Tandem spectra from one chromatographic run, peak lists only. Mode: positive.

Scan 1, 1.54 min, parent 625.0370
622.028 100
623.030 34
540.006 14
558.014 8
477.986 6
541.009 5
455.987 5
393.967 5
331.952 4
475.994 4
415.974 3
478.992 3
413.979 2

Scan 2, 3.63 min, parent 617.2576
540.008 100
413.971 50
475.995 49
289.942 45
270.000 37
469.220 34
290.930 33
443.212 33
349.968 29
534.508 29
131.047 28
227.920 28
159.010 28
374.161 28
477.994 20

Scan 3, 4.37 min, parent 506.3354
506.340 100
285.969 18
149.109 17
322.905 17
223.093 15
370.925 15
201.091 14

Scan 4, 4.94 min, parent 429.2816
429.280 100
387.236 19
267.206 5
80.970 5
277.326 5
389.238 5
371.973 5
110.072 5
223.060 5
305.013 5
388.233 3

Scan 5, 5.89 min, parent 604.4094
604.413 100
121.103 17
273.160 17
449.038 15
289.089 15
561.366 14

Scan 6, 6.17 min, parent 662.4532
662.450 100
620.410 20
107.051 14
138.065 13
619.406 12

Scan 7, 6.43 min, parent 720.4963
720.494 100
622.021 15
251.920 14
591.799 14
321.868 14
162.009 13
643.998 13
360.910 12
213.953 11

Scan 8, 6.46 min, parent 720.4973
720.495 100
622.040 36
266.159 22
310.789 21
442.780 20
347.144 18
507.056 18

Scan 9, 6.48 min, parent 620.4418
620.443 100
540.006 92
477.987 68
558.015 36
475.999 24
393.970 22
455.990 21
541.005 16
413.976 15
287.953 15
540.199 12
290.926 11
246.922 10
286.933 10
353.955 10
457.986 10
274.931 9
349.965 9
370.959 9
391.977 9
331.957 9
415.970 9
243.935 8
245.939 8
333.954 8
186.013 8
351.968 8
478.986 8

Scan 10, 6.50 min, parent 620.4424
620.442 100
540.006 78
477.988 30
393.974 23
415.972 21
455.985 19
558.017 17
475.996 16
413.975 15
289.943 14
541.006 13
333.951 12
331.953 10
351.959 10
457.981 10
478.984 9
559.018 9
269.938 9
267.945 8
353.952 7
332.959 7
290.919 7
311.949 6
371.971 6
125.991 6
206.972 6
477.000 6
274.935 6

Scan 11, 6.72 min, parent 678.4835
678.483 100
623.420 4
197.131 4
409.089 4
321.125 3
422.878 3
97.065 3
346.944 3
351.139 3
283.256 2

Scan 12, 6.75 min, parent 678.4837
678.484 100
95.086 2
151.112 2
193.007 2
115.075 2
403.802 2
369.155 2
99.066 2
411.877 2
171.135 2
297.932 2
675.555 1

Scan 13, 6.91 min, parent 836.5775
836.576 100
226.117 14
780.411 14
576.423 14
137.133 13
767.943 13
247.214 12
484.800 12
316.946 12
565.019 12
239.235 8

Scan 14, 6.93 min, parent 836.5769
836.578 100
313.270 30
307.149 22
105.070 18
243.219 17
267.112 17
142.939 17
575.522 17
176.108 16
195.101 16
347.193 16
573.491 12
337.275 11
184.075 10

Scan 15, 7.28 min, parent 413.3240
413.322 100
159.128 6
287.001 6
165.044 6
123.078 4

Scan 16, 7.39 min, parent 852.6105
852.609 100
575.504 2
231.195 2
232.201 2
86.100 2
305.946 2
505.272 2
201.082 2
841.303 2
115.114 2
209.963 2
300.239 2
848.651 2
176.137 2
339.319 2
525.376 2
617.299 2
849.653 1
175.110 1
277.174 1
233.024 1
411.178 1
117.090 1
263.081 1
851.014 1
173.156 1
576.488 1

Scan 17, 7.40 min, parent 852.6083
852.608 100
115.109 2
173.153 2
117.093 2
848.659 2
82.947 1
565.270 1
849.107 1
134.088 1
849.614 1

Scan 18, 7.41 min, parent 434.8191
279.133 100
388.271 92
371.232 78
215.122 69
225.055 67
342.154 65
369.258 65
161.101 63
173.155 63
263.964 63
427.300 63
115.109 61
273.170 61
331.204 59
267.171 53

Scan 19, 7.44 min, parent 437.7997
437.798 100
429.279 27
101.093 24
245.117 24
325.268 23
111.041 23
435.266 23
215.131 20
371.242 17
140.072 16
311.227 15

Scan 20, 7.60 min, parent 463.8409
117.092 100
173.155 86
429.283 58
371.237 54
447.290 54
203.121 45
389.257 39
115.094 37
294.983 36
311.213 34
405.216 34
115.073 33
189.049 32
228.139 32
298.149 32
153.087 31
225.037 30
291.172 30
305.247 30

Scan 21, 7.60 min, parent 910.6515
910.651 100
173.154 2
174.156 1
231.194 1
115.114 1
906.689 1

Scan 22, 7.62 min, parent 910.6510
910.650 100
173.152 1

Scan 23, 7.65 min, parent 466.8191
466.818 100
311.223 10
387.266 6
273.171 6
312.215 6
464.286 6
349.188 5
447.293 5
314.205 5
389.246 5
237.108 4
115.075 4
427.321 4
446.207 4
271.153 4
372.265 4
331.206 4

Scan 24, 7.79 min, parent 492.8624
173.152 100
371.243 78
115.112 76
117.092 75
311.221 65
445.310 58
197.115 57
487.326 53
387.273 52
387.242 48
175.133 47
369.258 45
116.115 43
427.299 43
372.246 42
429.280 42
236.137 41
312.218 41
156.140 36
331.212 35
231.194 32
313.171 32
447.300 32

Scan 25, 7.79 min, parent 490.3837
117.090 100
173.151 98
427.303 47
371.240 43
233.173 41
429.288 36
369.266 32
445.309 29
311.219 27
331.210 24
485.341 24
447.292 23
175.132 22
389.253 22
349.232 21
139.073 20
195.973 20
174.156 19
251.045 19
329.216 19
487.328 19

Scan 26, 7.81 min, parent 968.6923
968.694 100
173.154 2
115.111 1
175.161 1
964.739 1
965.736 1
231.196 1

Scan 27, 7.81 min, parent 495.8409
495.841 100
173.153 10
429.283 9
311.217 6
115.110 5
231.197 5
215.128 4
331.209 4
117.090 4
369.260 4
372.242 4
447.292 3
448.298 3
115.077 3
446.316 3
313.196 3
445.316 3
174.150 3
485.337 3
371.244 3

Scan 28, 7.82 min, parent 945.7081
173.154 100
115.112 50
117.091 43
231.193 21
175.131 18
174.157 16
587.545 9
118.090 9
233.176 9
117.114 8
291.224 8
495.828 7
738.302 7
116.111 6
176.134 6
407.303 6
809.806 6
100.084 6
175.160 6
189.149 5
642.337 5
158.022 5
173.082 5
757.313 5
175.097 5
231.155 5
291.250 5
898.516 5

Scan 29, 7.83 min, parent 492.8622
173.152 100
115.111 75
117.090 58
427.304 45
311.215 42
371.240 38
389.249 37
313.194 34
485.340 31
369.263 28
429.279 25
387.267 23
115.076 23
329.235 22
174.158 22
487.331 21
232.198 18
445.314 17

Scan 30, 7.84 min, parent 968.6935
968.694 100
231.192 1
965.742 1
173.152 1
964.735 1

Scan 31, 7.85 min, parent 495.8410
495.840 100
173.153 8
369.263 7
371.242 6
115.111 5
311.224 5
447.293 5
429.281 4
389.255 4
372.252 4
427.298 4
313.198 4
332.207 3
312.222 3
390.250 3
331.211 3
217.140 3
370.260 3

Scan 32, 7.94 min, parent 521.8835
173.151 100
117.091 83
487.326 48
233.239 47
445.277 47
108.088 46
178.090 46
179.064 45
193.084 43
369.263 43
231.197 42
309.140 41
333.156 41
389.258 41
307.151 40
312.224 40
386.986 40
185.906 39
431.282 39
447.295 37
175.135 36
429.277 36
477.357 36
505.314 36
372.263 34

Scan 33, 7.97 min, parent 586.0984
231.194 100
582.887 97
182.083 95
173.147 92
223.025 87
213.185 82
97.057 79
122.034 79
177.122 79
523.365 79
115.113 77
328.841 77
583.400 51

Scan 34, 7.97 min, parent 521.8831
173.154 100
117.090 50
311.218 46
505.336 34
371.238 32
115.113 31
485.343 28
429.278 25
387.269 25
447.292 24
503.351 21
233.172 21
487.319 21
445.315 19
369.262 17
231.197 15
501.346 13
389.251 12
101.095 11
427.307 11
486.349 11
331.205 10
372.246 10

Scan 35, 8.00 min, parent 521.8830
173.153 100
117.091 62
115.112 49
371.238 45
429.281 34
311.220 31
175.134 30
369.259 28
387.269 24
231.194 23
427.304 23
505.334 22
174.156 21
389.251 21
485.344 18
487.326 17
233.173 16
313.199 15
447.291 15
445.309 15
506.340 14

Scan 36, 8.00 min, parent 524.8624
524.862 100
173.152 4
115.110 3
371.242 3
522.596 3
311.220 3
429.284 3
447.288 3
487.322 2
445.313 2
430.288 2
485.339 2
231.192 2
117.091 2
505.334 2
387.270 2
313.197 1
427.298 1
369.261 1
428.306 1

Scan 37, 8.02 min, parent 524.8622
524.863 100
173.152 4
505.335 3
311.220 3
115.111 3
429.284 3
369.259 2
117.093 2
387.271 2
522.600 2
427.304 2
447.292 2
371.240 2
389.253 2
487.327 2
331.208 2
503.348 2
370.263 1
273.168 1
313.196 1

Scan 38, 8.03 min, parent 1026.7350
1026.736 100
1022.781 2
173.152 2
174.155 1
116.115 1
231.191 1

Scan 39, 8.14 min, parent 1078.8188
173.153 100
1078.818 61
231.195 40
115.112 37
117.090 20
233.174 16
175.132 14
174.156 12
289.239 9
232.199 9
291.218 6
347.277 5
101.096 4
159.137 4
599.447 4
234.180 3
115.075 3
251.187 3
99.077 3
249.202 3
116.116 3
367.266 3
118.095 2
405.323 2
541.405 2
157.122 2
292.216 2
1061.788 2

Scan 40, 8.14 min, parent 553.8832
553.883 100
551.631 22
550.628 20
173.153 5
371.243 4
115.111 3
313.197 3
445.313 3
485.341 3
372.244 3
429.286 3
298.343 2
231.195 2
311.218 2
505.334 2
99.081 2
369.264 2
447.293 2
427.300 2
370.260 2
506.347 2
446.318 1

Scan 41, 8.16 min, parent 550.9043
173.153 100
117.091 59
115.111 49
429.282 27
231.194 27
371.241 25
311.220 21
369.262 21
487.322 21
233.174 20
175.133 17
485.346 15
445.314 15
427.303 15
387.271 15
447.291 14
389.249 13
545.371 13
372.245 12
505.336 12
298.342 12

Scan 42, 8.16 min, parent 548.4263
173.153 100
117.091 57
115.111 46
371.242 26
175.133 24
369.262 23
447.293 22
233.175 20
429.281 20
427.302 19
505.334 19
445.313 17
231.196 16
503.346 12
115.078 12
311.221 12
118.096 12
485.345 11
387.274 10
174.157 10
273.164 10
487.323 9
289.235 9
331.206 9
313.196 8
298.350 8

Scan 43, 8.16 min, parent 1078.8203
173.153 100
1078.817 74
231.195 39
115.111 35
117.091 19
175.132 14
174.156 11
233.174 9
289.236 7
232.199 5
347.278 5
115.076 3
249.205 3
116.114 3
159.137 3
309.225 3
157.121 3
291.218 3
99.079 2
405.320 2
97.101 2
234.176 2

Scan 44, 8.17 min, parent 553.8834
553.883 100
551.631 7
550.627 6
173.153 5
369.259 2
115.112 2
371.241 2
505.336 2
429.283 2
231.196 2
117.091 1
503.356 1
427.303 1
174.157 1
311.219 1
430.288 1
387.273 1
445.317 1
485.343 1
389.249 1
486.351 1
543.386 1

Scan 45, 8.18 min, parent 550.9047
173.153 100
115.112 58
117.090 49
371.241 26
429.283 24
231.194 23
369.261 21
233.174 20
505.334 20
311.219 19
174.157 17
487.324 17
445.311 15
387.275 14
427.304 14
175.133 13
503.352 11
289.237 11
447.291 11
389.250 11
116.115 10
545.365 10

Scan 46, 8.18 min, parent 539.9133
117.091 100
173.153 75
115.111 38
429.281 33
369.261 30
233.173 29
371.239 26
175.131 22
313.200 21
174.156 21
311.218 19
485.343 19
251.183 18
157.122 16
231.194 16
427.306 15
115.075 15
387.272 14
487.319 13
445.314 13
370.265 10
255.155 10
118.092 10
234.175 10
116.116 9
488.329 9
291.218 8
123.042 8

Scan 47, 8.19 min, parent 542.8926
173.153 100
117.091 68
115.112 49
369.260 41
429.283 35
371.240 31
175.133 27
311.219 26
487.321 25
485.344 24
174.157 22
445.316 19
427.304 16
387.273 14
233.176 13
313.197 13
430.280 13
312.224 12
503.351 12
231.197 12
389.249 10
118.095 10
115.075 10
443.297 8
428.306 7
255.158 7

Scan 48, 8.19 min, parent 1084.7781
1084.778 100
173.154 4
1080.825 3
115.111 2
1081.823 2
174.156 1

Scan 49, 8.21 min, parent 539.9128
117.090 100
173.153 98
115.112 74
429.281 47
175.133 38
487.328 35
369.258 34
233.173 30
427.306 25
445.314 24
387.273 23
371.241 22
99.080 21
311.218 19
115.073 19
501.339 17
370.265 17
485.343 16
282.278 15
312.224 14
157.124 13
385.252 13
503.356 13
116.110 12
231.196 12
307.243 11
372.238 11
189.065 11

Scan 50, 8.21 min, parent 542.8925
173.154 100
117.090 44
429.286 42
371.238 41
369.263 37
233.174 31
485.347 30
387.270 29
311.216 29
175.132 29
427.301 28
115.112 26
487.321 24
329.230 20
174.161 20
313.199 19
372.246 18
445.314 18
231.193 18
503.353 15
312.226 14
389.247 12
447.291 12
293.173 11
311.179 10
255.151 10
388.274 10
430.291 10

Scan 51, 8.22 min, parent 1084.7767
1084.777 100
173.152 4
115.112 2
1081.820 2
1080.831 2
116.115 1
174.153 1
175.127 1
231.196 1

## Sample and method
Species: Homo sapiens
MS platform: maXis
Side: Left
Clinical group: transplant recipients, chronic illness
Extract: methanol 100%
Treatment: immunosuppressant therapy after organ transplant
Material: axilla skin swab
Time: lab visit
Method: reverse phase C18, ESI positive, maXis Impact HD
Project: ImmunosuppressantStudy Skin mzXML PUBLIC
